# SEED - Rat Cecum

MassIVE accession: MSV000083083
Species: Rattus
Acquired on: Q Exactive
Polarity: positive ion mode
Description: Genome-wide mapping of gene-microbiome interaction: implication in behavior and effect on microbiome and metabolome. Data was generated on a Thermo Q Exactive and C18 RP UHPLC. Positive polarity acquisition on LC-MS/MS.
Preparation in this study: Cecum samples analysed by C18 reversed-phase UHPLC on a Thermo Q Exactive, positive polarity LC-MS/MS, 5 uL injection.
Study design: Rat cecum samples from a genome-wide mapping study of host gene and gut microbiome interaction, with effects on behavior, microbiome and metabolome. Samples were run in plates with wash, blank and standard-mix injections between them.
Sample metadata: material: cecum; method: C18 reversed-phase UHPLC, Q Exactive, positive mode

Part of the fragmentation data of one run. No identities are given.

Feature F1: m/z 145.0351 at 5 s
Ion m/z:
84.960 97.008 121.966 122.019
Rel. Int.:
16 7 15 100

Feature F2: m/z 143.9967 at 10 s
Ion m/z:
84.960 97.007 102.970 120.023 120.981 121.966 122.019
Rel. Int.:
100 13 23 30 5 10 46

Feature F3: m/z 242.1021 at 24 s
Ion m/z:
55.055 84.081 101.060 124.039 126.055 134.096 142.050 162.091 164.071 196.108 206.079 224.091 225.095 242.100
Rel. Int.:
6 10 13 22 6 9 5 14 7 5 14 100 5 57

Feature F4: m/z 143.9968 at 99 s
Ion m/z:
78.997 84.960 97.008 102.970 120.023 121.966 122.019
Rel. Int.:
5 100 13 17 39 9 64

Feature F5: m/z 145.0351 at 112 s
Ion m/z:
84.960 97.008 121.966 122.019
Rel. Int.:
18 6 10 100

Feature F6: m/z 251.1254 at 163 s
Ion m/z:
80.088 81.070 87.955 148.857 158.106 251.125
Rel. Int.:
5 9 5 6 7 100

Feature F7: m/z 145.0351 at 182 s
Ion m/z:
62.929 84.960 97.007 121.966 122.019
Rel. Int.:
5 11 10 28 100

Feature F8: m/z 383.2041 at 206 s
Ion m/z:
187.116 336.099 383.204
Rel. Int.:
7 7 100

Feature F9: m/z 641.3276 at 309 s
Ion m/z:
212.066 224.066 315.167 337.150 349.150
Rel. Int.:
37 100 18 59 10

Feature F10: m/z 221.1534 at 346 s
Ion m/z:
81.070 93.070 105.070 107.085 119.085 133.101 156.969 159.116 161.132 165.091 175.148 185.132 203.142 221.152
Rel. Int.:
18 16 19 33 25 13 32 21 100 14 37 14 35 66

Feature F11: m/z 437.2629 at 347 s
Ion m/z:
95.085 145.101 149.132 159.117 187.148 212.881 437.262
Rel. Int.:
4 4 4 10 5 3 100

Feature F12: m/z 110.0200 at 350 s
Ion m/z:
67.055 77.999 87.004 96.009
Rel. Int.:
10 10 100 11

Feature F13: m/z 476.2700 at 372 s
Ion m/z:
82.880 127.018 195.003 313.274 415.223 433.232 434.236
Rel. Int.:
8 8 12 31 40 100 11

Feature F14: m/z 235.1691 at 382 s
Ion m/z:
57.070 119.086 161.132 170.790 175.148 179.107 189.164 235.166
Rel. Int.:
20 6 5 5 25 31 8 100

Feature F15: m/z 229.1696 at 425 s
Ion m/z:
173.133 229.170
Rel. Int.:
8 100

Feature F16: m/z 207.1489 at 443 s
Ion m/z:
84.960 102.970 115.964 125.986 133.974 143.996 148.112 165.991 184.002 207.149
Rel. Int.:
49 5 100 5 24 13 14 5 7 56

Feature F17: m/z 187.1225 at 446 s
Ion m/z:
70.078 84.930 88.022 122.964 145.101 172.100 187.123
Rel. Int.:
1 1 10 5 2 1 100

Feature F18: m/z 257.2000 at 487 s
Ion m/z:
87.118 140.069 150.023 162.128 203.791 214.213 242.176 257.201
Rel. Int.:
5 7 6 6 6 6 8 100

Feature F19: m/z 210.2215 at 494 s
Ion m/z:
118.960 119.957 128.951 146.961 156.950 210.221
Rel. Int.:
6 11 56 27 6 100

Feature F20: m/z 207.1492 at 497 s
Ion m/z:
80.948 84.960 115.964 133.975 148.112 165.991 184.001 207.149
Rel. Int.:
6 6 100 28 13 9 13 41

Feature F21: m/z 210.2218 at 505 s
Ion m/z:
54.969 63.058 118.961 119.957 128.951 146.961 169.977 170.097 210.221
Rel. Int.:
5 4 5 21 68 52 6 7 100

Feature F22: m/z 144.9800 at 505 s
Ion m/z:
62.929 103.956 121.966 144.982
Rel. Int.:
19 14 100 4

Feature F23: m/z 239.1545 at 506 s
Ion m/z:
63.292 69.893 91.490 149.272 184.588 239.154
Rel. Int.:
4 5 6 5 5 100

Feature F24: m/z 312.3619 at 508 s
Ion m/z:
50.417 53.791 81.134 82.740 120.724 126.703 126.840 184.889 222.456 312.362
Rel. Int.:
5 5 6 6 6 6 6 7 6 100

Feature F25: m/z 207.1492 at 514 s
Ion m/z:
80.948 115.964 133.975 148.112 156.991 165.991 184.001 207.149
Rel. Int.:
5 100 21 15 5 9 11 50

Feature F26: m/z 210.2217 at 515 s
Ion m/z:
109.101 117.960 119.957 128.951 146.961 162.118 168.077 169.874 205.201 210.221
Rel. Int.:
6 7 22 54 33 4 5 5 5 100

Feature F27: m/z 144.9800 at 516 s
Ion m/z:
62.929 103.956 121.966 144.982
Rel. Int.:
20 13 100 4

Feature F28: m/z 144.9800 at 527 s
Ion m/z:
62.929 103.956 121.966
Rel. Int.:
20 15 100

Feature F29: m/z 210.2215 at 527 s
Ion m/z:
109.101 118.959 119.957 128.951 146.961 175.058 176.824 190.152 210.221
Rel. Int.:
6 4 9 44 24 4 4 4 100

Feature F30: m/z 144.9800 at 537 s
Ion m/z:
62.929 103.956 121.966 144.982
Rel. Int.:
21 14 100 4
